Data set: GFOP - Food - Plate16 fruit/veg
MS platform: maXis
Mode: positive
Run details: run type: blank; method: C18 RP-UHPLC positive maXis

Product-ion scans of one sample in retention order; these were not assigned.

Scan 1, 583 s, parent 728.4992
(117.093,48)
(184.071,94)
(563.372,35)
(600.510,33)
(728.496,1000)

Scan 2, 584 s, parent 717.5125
(109.100,88)
(148.995,53)
(313.278,60)
(337.275,50)
(573.488,106)
(574.489,77)
(575.503,1000)
(576.508,311)
(577.517,75)
(595.462,68)
(596.470,56)
(597.491,78)
(621.428,53)
(679.466,47)

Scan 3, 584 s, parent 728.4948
(184.072,61)
(203.050,42)
(447.286,61)
(599.491,45)
(601.516,43)
(728.496,1000)

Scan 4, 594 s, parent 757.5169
(184.073,1000)
(185.076,38)
(571.466,21)
(575.505,20)
(757.518,325)

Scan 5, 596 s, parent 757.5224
(184.073,1000)
(185.080,45)
(571.469,46)
(575.505,33)
(737.501,26)
(757.521,458)

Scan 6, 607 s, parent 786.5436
(86.096,28)
(175.134,27)
(184.073,1000)
(185.075,83)
(198.973,39)
(389.252,35)
(563.370,20)
(679.466,20)
(783.580,28)
(784.583,29)
(786.539,689)

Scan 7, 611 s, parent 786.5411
(86.097,30)
(184.073,1000)
(185.074,56)
(198.978,26)
(784.572,22)
(786.540,358)

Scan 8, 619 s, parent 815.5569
(175.132,26)
(184.073,142)
(190.903,37)
(233.176,34)
(337.099,33)
(389.248,50)
(505.337,33)
(563.378,25)
(591.496,68)
(592.499,22)
(621.433,27)
(673.615,133)
(674.615,39)
(679.462,25)
(680.465,25)
(687.623,44)
(688.635,23)
(815.559,1000)

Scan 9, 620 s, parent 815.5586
(117.092,27)
(157.101,31)
(157.122,21)
(175.129,22)
(184.072,123)
(233.170,22)
(389.247,18)
(447.288,24)
(505.331,47)
(563.379,18)
(564.388,23)
(575.504,31)
(591.496,82)
(592.505,28)
(621.423,30)
(629.551,21)
(673.617,52)
(674.621,27)
(675.620,24)
(679.451,31)
(687.621,39)
(737.514,33)
(815.559,1000)

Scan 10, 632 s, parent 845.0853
(117.089,32)
(184.073,26)
(186.122,29)
(389.248,43)
(447.292,50)
(505.334,40)
(563.375,26)
(617.505,18)
(621.423,48)
(659.601,110)
(660.606,62)
(679.456,25)
(737.509,36)
(795.543,29)
(843.396,21)
(843.577,101)
(845.083,1000)

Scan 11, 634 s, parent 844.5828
(117.093,27)
(157.101,27)
(184.077,48)
(190.896,24)
(215.139,26)
(270.902,31)
(447.289,27)
(505.331,42)
(621.414,25)
(622.426,29)
(659.599,112)
(660.594,56)
(661.611,24)
(737.506,37)
(743.454,31)
(841.595,26)
(844.581,1000)

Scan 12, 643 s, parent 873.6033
(117.089,43)
(190.900,34)
(203.053,49)
(447.292,36)
(505.330,31)
(596.175,54)
(597.186,50)
(621.415,28)
(679.466,40)
(680.463,29)
(795.542,34)
(870.562,66)
(871.583,31)
(873.601,1000)
